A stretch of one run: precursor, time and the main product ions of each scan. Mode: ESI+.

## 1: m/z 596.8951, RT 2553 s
105.034:10%
149.023:100%
150.027:9%
167.034:6%
193.965:2%
211.976:3%
263.058:2%
307.098:4%
317.010:4%
319.010:3%
324.981:2%
337.179:2%
338.189:2%
339.197:12%
340.202:3%
342.990:4%
344.990:3%
355.211:2%
357.208:48%
358.211:12%
375.219:18%
376.221:4%
437.104:2%
505.225:6%

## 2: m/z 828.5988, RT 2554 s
59.050:4%
69.071:2%
71.086:16%
125.096:2%
149.023:100%
150.027:8%
167.034:11%

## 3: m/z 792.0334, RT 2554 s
111.045:3%
127.112:5%
129.055:4%
149.023:100%
150.027:8%
167.034:7%
211.976:2%
238.963:2%
249.041:2%
263.060:3%
307.098:4%
317.011:4%
319.011:6%
324.979:2%
326.979:3%
338.189:2%
339.198:13%
340.200:3%
342.990:3%
344.989:6%
351.089:2%
357.208:48%
358.211:11%
375.219:14%
376.222:4%
457.114:2%
505.224:12%
506.227:4%
617.348:2%

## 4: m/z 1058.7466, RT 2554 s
100.076:3%
105.034:6%
149.023:11%
211.976:8%
323.093:3%
337.180:4%
339.197:19%
340.200:4%
355.194:3%
355.209:3%
357.208:100%
358.211:21%
375.219:30%
376.222:6%
443.223:3%
505.224:6%

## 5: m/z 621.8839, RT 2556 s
87.045:23%
89.060:4%
95.086:10%
97.065:4%
99.081:9%
101.060:5%
105.034:9%
109.101:8%
113.060:4%
115.076:13%
117.091:20%
125.096:4%
127.112:8%
149.023:55%
150.027:5%
165.971:4%
175.133:5%
193.966:16%
199.169:99%
200.173:22%
211.976:28%
212.981:4%
226.008:4%
227.200:100%
228.204:27%
242.002:10%
244.018:4%
269.996:5%
285.990:6%
288.079:4%
305.084:5%
306.090:6%
307.098:5%
323.094:11%
324.100:6%
338.132:7%

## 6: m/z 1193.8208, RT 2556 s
149.023:21%
150.027:6%
151.028:2%
171.005:10%
189.016:14%
301.141:48%
302.144:9%
357.208:6%
375.219:2%
413.266:100%
414.269:30%
415.272:4%

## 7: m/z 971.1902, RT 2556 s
149.023:100%
150.027:9%
167.034:8%
211.975:2%
227.200:50%
263.058:3%
306.096:2%
307.099:3%
316.014:2%
317.011:3%
319.011:7%
324.979:3%
337.177:2%
338.189:4%
339.197:20%
340.201:5%
341.993:4%
342.990:5%
344.990:6%
351.089:3%
355.211:4%
357.208:68%
358.211:15%
375.219:13%
376.222:3%
437.105:4%
457.116:4%
461.235:3%
505.224:30%
506.228:9%
569.241:3%
617.350:7%
618.353:3%
681.365:2%
729.474:3%
969.669:4%

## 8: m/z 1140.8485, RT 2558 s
90.948:2%
95.086:2%
101.060:3%
105.034:7%
111.044:3%
129.055:4%
147.065:4%
149.023:100%
150.027:10%
167.034:9%
211.976:3%
218.995:5%
263.057:2%
307.099:2%
317.011:3%
319.011:5%
331.120:3%
336.174:2%
337.178:3%
338.188:3%
339.197:16%
340.201:4%
341.305:5%
342.991:3%
344.990:4%
355.210:3%
357.208:64%
358.211:15%
359.213:2%
375.219:16%
376.223:3%
467.245:3%
485.256:4%
505.224:11%
506.227:4%

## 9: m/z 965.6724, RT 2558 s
149.023:100%
150.027:10%
167.034:8%
319.011:9%
321.006:7%
335.116:8%
341.305:7%
344.990:7%
353.126:10%
354.919:7%
357.208:15%
384.930:11%
389.160:8%
445.149:7%
447.149:48%
448.152:12%
457.263:9%
471.149:13%
485.165:13%
503.175:7%
533.164:13%
547.144:6%
551.176:15%
559.275:7%
565.154:6%
577.155:43%
578.158:16%
583.165:18%
585.289:6%
603.299:7%
693.402:6%
695.399:46%
696.402:20%
721.415:17%
722.418:7%
739.426:8%

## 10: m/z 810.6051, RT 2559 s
115.076:4%
117.091:5%
125.096:2%
127.112:10%
129.055:16%
147.065:10%
149.023:100%
150.027:7%
167.034:10%
175.133:3%
227.201:2%
342.991:2%

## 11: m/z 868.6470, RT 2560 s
121.101:2%
125.096:4%
127.112:5%
129.055:5%
133.086:3%
135.117:2%
147.065:3%
149.023:100%
150.027:7%
157.122:7%
165.018:5%
167.034:13%
171.138:3%
175.133:16%
193.966:4%
207.065:7%
211.977:10%
227.201:6%
233.174:6%
285.949:5%
299.061:3%
303.959:6%
341.305:4%
357.208:3%
359.029:2%
411.360:2%
412.366:3%
417.155:2%
478.369:9%
479.370:3%

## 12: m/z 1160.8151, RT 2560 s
81.071:4%
85.102:2%
87.045:3%
95.086:5%
97.102:2%
105.034:4%
109.102:3%
115.076:2%
117.091:3%
149.023:18%
150.027:2%
193.966:2%
211.977:5%
323.095:3%
324.100:2%
336.172:3%
337.179:5%
338.189:4%
339.197:21%
340.200:5%
341.305:8%
342.309:3%
355.187:4%
357.208:100%
358.211:23%
359.213:3%
375.219:37%
376.222:9%
393.231:2%
413.267:3%
443.224:2%
447.149:7%
505.224:8%
506.228:3%
577.153:3%
695.397:2%

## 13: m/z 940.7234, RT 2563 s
149.023:100%
150.027:11%
167.034:9%
221.961:7%
233.031:11%
235.027:4%
237.115:8%
239.971:5%
247.048:9%
249.043:4%
266.958:6%
267.268:4%
271.011:25%
273.006:11%
294.990:4%
315.001:4%
336.173:5%
337.179:4%
338.192:12%
339.198:17%
340.202:4%
341.199:4%
341.305:57%
342.308:14%
356.212:14%
357.209:53%
358.212:13%
359.210:9%
375.220:13%
412.238:8%
413.235:15%
414.238:4%
415.235:12%
417.231:5%
505.224:9%
537.271:6%

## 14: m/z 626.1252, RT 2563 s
133.086:3%
133.102:2%
135.117:3%
147.065:2%
149.023:61%
149.133:2%
150.027:5%
157.122:6%
167.034:6%
175.133:13%
193.966:3%
211.976:7%
218.995:3%
223.063:3%
225.042:3%
227.200:100%
233.174:3%
238.964:3%
241.143:2%
252.873:2%
255.231:3%
266.959:3%
283.263:2%
285.009:7%
287.094:2%
299.061:5%
307.099:3%
311.293:3%
341.305:13%
342.308:3%
342.990:2%
351.089:2%
355.070:8%
357.208:6%
359.028:4%
383.884:4%

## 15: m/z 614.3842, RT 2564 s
87.045:22%
99.081:12%
105.034:100%
115.076:15%
117.091:25%
149.023:70%
194.974:9%
196.974:15%
203.999:10%
227.200:9%
235.026:12%
238.963:16%
247.024:9%
249.042:11%
257.011:13%
263.058:26%
287.072:10%
289.089:16%
291.088:12%
300.999:10%
306.103:12%
307.099:29%
316.014:9%
317.011:19%
319.011:35%
320.011:9%
321.007:14%
324.979:22%
326.981:17%
337.021:14%
341.993:22%
342.990:40%
344.991:31%
346.987:12%
351.088:16%
437.103:15%

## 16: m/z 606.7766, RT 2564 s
127.112:9%
129.055:9%
133.086:8%
149.023:100%
150.027:10%
157.122:9%
167.034:7%
175.133:22%
196.974:9%
202.985:7%
211.977:8%
218.995:8%
229.009:7%
235.026:14%
247.026:7%
249.042:11%
257.010:7%
263.057:17%
265.053:8%
266.959:7%
291.089:11%
301.002:9%
319.011:36%
320.013:8%
321.006:17%
323.092:8%
326.981:14%
331.120:7%
337.022:12%
339.017:7%
342.989:7%
344.990:30%
346.985:19%
353.128:20%
357.208:11%
457.116:9%

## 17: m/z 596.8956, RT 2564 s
87.045:2%
105.034:10%
149.023:100%
150.027:9%
167.034:6%
193.966:2%
211.977:3%
238.965:2%
263.058:3%
307.099:4%
317.011:4%
319.011:4%
324.979:3%
337.178:2%
338.190:2%
339.197:12%
340.201:3%
342.989:4%
344.990:3%
351.089:3%
355.211:2%
357.208:49%
358.211:12%
375.219:17%
376.221:3%
437.104:3%
505.225:6%
506.228:2%

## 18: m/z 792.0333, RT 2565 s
111.045:2%
127.112:3%
129.055:2%
149.023:100%
150.027:8%
167.034:7%
211.976:3%
249.042:3%
257.011:2%
263.058:5%
267.053:2%
291.088:3%
301.000:2%
307.100:3%
317.010:3%
319.011:9%
324.979:2%
326.980:3%
337.022:3%
338.188:3%
339.198:15%
340.200:4%
342.990:4%
344.990:7%
351.087:3%
357.208:56%
358.212:13%
375.219:15%
376.222:4%
437.105:2%
457.116:4%
461.235:2%
505.225:15%
506.228:6%
569.241:3%
617.350:3%

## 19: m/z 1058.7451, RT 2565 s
81.071:3%
89.060:2%
95.086:3%
100.076:4%
105.034:5%
109.102:2%
113.060:2%
149.023:14%
193.966:2%
211.977:7%
306.091:2%
323.094:3%
324.101:2%
337.180:4%
339.197:18%
340.200:3%
341.305:2%
355.194:3%
357.208:100%
358.211:20%
375.219:35%
376.222:7%
443.223:2%
505.224:7%
506.228:2%

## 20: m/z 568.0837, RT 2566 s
121.101:4%
123.117:4%
127.112:4%
129.055:10%
133.086:5%
147.065:5%
149.023:37%
157.122:6%
167.034:4%
175.133:13%
211.977:8%
217.999:5%
227.201:100%
228.204:12%
241.022:5%
266.958:6%
295.998:4%
306.090:4%
315.148:5%
323.094:4%
333.159:4%
341.305:31%
342.308:8%
356.215:4%
357.209:10%
358.210:4%
425.828:9%
426.828:5%
431.246:5%
433.246:16%
434.248:6%
435.242:9%
443.195:5%
443.839:4%
555.321:7%
556.324:4%

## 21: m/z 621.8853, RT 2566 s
87.045:23%
89.060:5%
95.086:8%
97.065:5%
99.081:9%
101.060:5%
105.034:6%
109.102:8%
111.044:4%
115.076:13%
117.091:18%
125.096:3%
127.112:7%
129.055:4%
149.023:34%
150.027:4%
157.122:4%
175.133:4%
193.966:10%
199.169:98%
200.173:24%
211.977:20%
217.986:3%
218.995:5%
227.201:100%
228.204:28%
229.207:3%
239.107:4%
242.002:6%
285.992:3%
306.090:4%
322.015:3%
323.095:6%
324.101:3%
338.133:4%
351.088:3%

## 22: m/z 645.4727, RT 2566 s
135.117:10%
147.065:15%
147.117:5%
149.023:100%
149.133:7%
150.027:8%
157.122:17%
165.971:5%
167.034:8%
175.133:34%
193.966:14%
211.977:28%
212.980:5%
218.995:8%
227.200:5%
233.174:11%
242.003:7%
264.065:8%
269.996:5%
283.263:6%
284.295:79%
285.298:76%
286.301:11%
290.925:6%
306.090:5%
307.262:6%
308.935:20%
323.093:8%
324.102:8%
331.119:7%
341.305:28%
342.309:6%
357.208:18%
420.931:5%
421.060:11%
643.466:41%

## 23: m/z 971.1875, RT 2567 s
149.023:100%
150.027:10%
167.034:8%
211.976:3%
227.200:37%
228.204:4%
249.042:3%
263.057:4%
289.088:3%
291.089:3%
307.099:4%
317.011:4%
319.011:9%
324.979:3%
337.176:3%
338.189:4%
339.197:23%
340.201:6%
342.990:5%
344.990:8%
351.089:4%
355.218:3%
357.208:68%
358.211:16%
359.213:2%
375.219:10%
437.104:5%
457.116:6%
461.234:3%
505.224:30%
506.228:10%
569.241:4%
617.350:8%
618.353:3%
681.366:3%
729.475:3%

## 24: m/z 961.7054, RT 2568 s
149.023:100%
150.027:9%
167.034:8%
211.976:3%
218.995:3%
249.043:3%
263.058:5%
291.089:4%
307.099:4%
317.011:3%
319.011:9%
321.007:3%
330.123:4%
331.120:4%
336.173:4%
337.178:3%
338.188:4%
339.197:17%
340.201:4%
341.305:6%
342.991:5%
344.990:10%
351.090:4%
357.208:67%
358.211:16%
375.219:16%
376.222:4%
437.101:3%
457.115:6%
461.234:3%
505.225:25%
506.229:9%
569.241:6%
617.350:7%
618.351:3%
681.367:3%

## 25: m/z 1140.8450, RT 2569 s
81.070:3%
90.948:4%
95.086:4%
101.060:3%
105.034:7%
111.044:4%
129.055:5%
147.065:4%
149.023:100%
150.027:9%
151.977:4%
167.034:9%
211.976:3%
218.995:9%
263.058:3%
303.125:4%
319.011:5%
331.121:4%
336.173:4%
337.178:4%
338.189:5%
339.197:23%
340.201:5%
341.305:11%
342.308:3%
342.990:3%
344.991:5%
355.211:4%
357.208:85%
358.211:19%
375.219:19%
376.222:4%
467.245:6%
485.255:8%
505.224:11%
506.228:4%

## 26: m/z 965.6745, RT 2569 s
149.023:100%
150.027:9%
167.034:9%
280.105:6%
321.007:7%
339.197:6%
341.304:8%
354.919:7%
357.209:20%
384.930:13%
389.160:7%
413.234:6%
445.149:7%
447.149:56%
448.152:14%
457.264:11%
471.149:13%
485.166:13%
503.176:8%
533.165:14%
547.144:8%
551.175:15%
552.178:6%
559.275:6%
565.154:5%
577.155:45%
578.157:15%
583.164:17%
585.292:6%
603.300:8%
695.399:41%
696.402:23%
721.415:22%
722.418:12%
739.426:8%
763.426:5%

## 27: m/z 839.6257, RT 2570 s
117.091:19%
125.096:2%
127.112:2%
129.055:11%
133.086:3%
147.065:7%
149.023:100%
150.027:7%
157.122:7%
165.018:2%
167.034:12%
175.133:14%
207.065:4%
217.998:3%
227.200:2%
233.174:5%
255.232:4%
341.305:3%
357.208:5%
505.334:2%
563.376:2%
621.418:2%
679.463:2%
737.503:3%
795.542:2%

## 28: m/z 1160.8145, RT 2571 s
81.071:3%
85.102:2%
87.045:4%
90.948:2%
95.086:5%
105.034:4%
109.102:3%
115.076:3%
117.091:4%
149.023:18%
150.027:3%
193.966:3%
211.976:5%
323.093:3%
336.174:2%
337.181:5%
338.189:5%
339.197:21%
340.201:4%
341.305:7%
342.308:2%
355.194:3%
355.210:3%
356.215:2%
357.208:100%
358.212:19%
375.219:35%
376.222:7%
443.223:2%
447.149:7%
461.235:3%
505.224:8%
506.231:2%
577.155:3%
695.398:3%
721.412:2%

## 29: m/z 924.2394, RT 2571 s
137.133:5%
149.023:16%
175.133:3%
208.995:3%
233.031:4%
237.114:4%
238.025:7%
241.022:14%
243.017:4%
247.048:4%
267.268:11%
285.279:6%
336.172:4%
338.191:11%
339.197:13%
341.305:100%
342.308:25%
343.311:4%
356.213:9%
357.209:47%
358.212:11%
359.210:6%
375.219:10%
413.235:9%
415.236:14%
417.231:5%
430.249:19%
431.246:32%
432.249:8%
433.246:41%
434.249:10%
435.241:13%
487.271:3%
489.272:12%
491.268:4%
507.284:3%

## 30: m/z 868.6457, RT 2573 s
121.101:3%
125.096:4%
127.112:4%
129.055:10%
133.086:5%
147.065:4%
149.023:100%
150.027:6%
157.122:13%
165.018:5%
167.034:12%
171.138:3%
175.133:23%
193.966:5%
207.065:6%
211.977:10%
227.201:7%
233.175:10%
285.949:14%
287.945:6%
299.061:4%
303.960:14%
305.955:6%
341.305:8%
357.208:11%
359.028:4%
411.361:13%
412.365:15%
413.369:5%
478.369:7%
505.333:3%
513.192:5%
621.416:5%
679.461:4%
737.498:5%
795.545:3%

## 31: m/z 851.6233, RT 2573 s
127.112:4%
129.055:23%
133.086:5%
147.065:15%
149.023:100%
150.027:7%
157.122:7%
167.034:13%
175.133:14%
207.066:4%
211.977:4%
227.200:9%
233.175:5%
268.958:4%
286.969:4%
299.061:4%
307.263:4%
308.936:5%
334.914:7%
339.197:9%
340.201:5%
341.305:6%
357.209:40%
358.212:28%
359.028:4%
359.212:5%
375.219:12%
376.223:7%
440.410:7%
441.412:7%
458.910:5%
481.382:10%
482.387:4%
495.299:6%
505.224:4%
506.228:8%

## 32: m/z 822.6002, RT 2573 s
115.076:10%
117.091:9%
125.096:4%
127.112:5%
129.055:19%
133.086:2%
147.065:11%
149.023:100%
150.027:9%
157.122:2%
167.034:12%
175.133:5%
207.065:2%
227.201:3%
336.802:3%
341.305:4%
357.208:7%
381.800:2%
426.796:2%
433.148:3%
435.224:3%
447.148:2%
513.251:2%
577.155:4%

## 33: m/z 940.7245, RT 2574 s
147.065:4%
149.023:100%
150.027:10%
167.034:10%
221.961:6%
233.031:10%
237.115:7%
239.972:4%
247.048:8%
266.958:4%
267.268:5%
271.011:25%
273.006:10%
294.990:5%
336.173:5%
338.191:13%
339.197:19%
340.201:5%
341.199:5%
341.305:62%
342.308:17%
356.212:12%
357.209:65%
358.212:15%
359.210:9%
375.219:13%
412.237:7%
413.235:16%
415.235:12%
458.170:5%
485.256:8%
505.223:8%
537.272:7%
570.296:6%
571.296:4%
597.381:5%

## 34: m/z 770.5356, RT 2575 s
109.102:6%
111.044:16%
115.956:7%
129.055:26%
147.065:6%
149.023:42%
189.016:6%
202.985:13%
212.049:8%
218.995:19%
226.065:11%
240.081:17%
254.096:14%
268.112:12%
282.127:8%
301.141:29%
302.145:7%
315.111:10%
325.021:7%
331.120:17%
336.173:13%
337.180:11%
338.190:31%
339.197:31%
340.201:13%
341.305:46%
342.307:15%
355.193:6%
357.208:100%
358.211:27%
375.219:32%
376.224:8%
413.267:82%
414.271:26%
427.237:10%
447.149:10%

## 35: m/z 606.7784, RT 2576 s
127.112:12%
129.055:25%
133.086:22%
147.065:13%
149.023:100%
157.122:22%
175.133:50%
196.974:12%
202.985:12%
211.976:14%
214.985:13%
218.995:18%
227.200:14%
233.174:14%
235.026:20%
249.042:19%
257.010:16%
263.058:30%
265.053:15%
266.959:21%
291.090:15%
301.001:12%
319.011:56%
320.014:15%
321.006:42%
323.095:13%
326.981:20%
328.975:14%
337.022:13%
341.305:21%
344.990:49%
345.993:14%
346.986:35%
357.209:21%
457.114:15%
459.112:14%

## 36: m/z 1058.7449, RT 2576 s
81.071:5%
83.086:2%
87.045:4%
89.060:7%
90.948:2%
95.086:5%
97.102:3%
100.076:10%
101.060:3%
102.128:2%
105.034:7%
109.102:3%
113.060:7%
117.091:2%
129.055:3%
147.065:2%
149.023:23%
150.027:2%
167.034:2%
193.966:2%
211.977:7%
227.201:2%
323.093:3%
324.102:2%
337.180:5%
339.197:18%
340.201:4%
341.305:6%
355.194:4%
357.208:100%
358.211:21%
375.219:38%
376.222:7%
443.225:2%
505.224:7%
506.227:2%

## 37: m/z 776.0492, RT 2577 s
111.044:31%
129.055:56%
147.065:22%
149.023:100%
150.027:3%
167.034:14%
319.011:2%
339.197:4%
357.208:15%
358.212:4%
375.219:3%
505.225:4%

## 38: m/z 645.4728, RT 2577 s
135.117:19%
137.133:8%
147.065:36%
147.117:8%
149.023:100%
149.132:14%
157.122:32%
159.138:8%
161.133:10%
163.148:8%
167.034:8%
173.133:9%
175.133:75%
176.136:8%
203.179:7%
211.977:9%
218.995:15%
227.200:11%
233.174:21%
241.180:8%
283.262:10%
284.295:60%
285.298:56%
286.301:9%
290.925:11%
301.917:9%
307.262:16%
308.935:30%
331.119:13%
341.305:71%
342.308:16%
357.210:26%
362.140:8%
375.218:9%
421.059:22%
643.467:70%

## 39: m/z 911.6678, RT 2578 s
149.023:8%
175.133:4%
227.201:100%
228.204:41%
229.207:5%
245.158:6%
259.169:5%
341.305:6%
357.208:4%
378.289:10%
378.790:4%
415.276:2%

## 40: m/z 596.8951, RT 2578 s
87.045:12%
89.060:3%
95.086:4%
99.081:4%
105.034:12%
109.102:3%
111.044:3%
115.076:6%
117.091:10%
119.086:3%
129.055:2%
149.023:100%
150.027:9%
167.034:6%
211.976:4%
227.200:3%
238.964:3%
263.057:3%
299.062:3%
307.099:3%
317.012:3%
319.011:4%
324.980:3%
337.183:2%
338.190:3%
339.197:11%
340.201:3%
342.990:5%
344.990:4%
351.090:3%
355.187:3%
357.208:49%
358.212:12%
375.219:18%
376.223:5%
505.224:6%

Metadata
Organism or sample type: Theonella swinhoei
MS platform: Q Exactive
Strain: yellow chemotype
Dataset: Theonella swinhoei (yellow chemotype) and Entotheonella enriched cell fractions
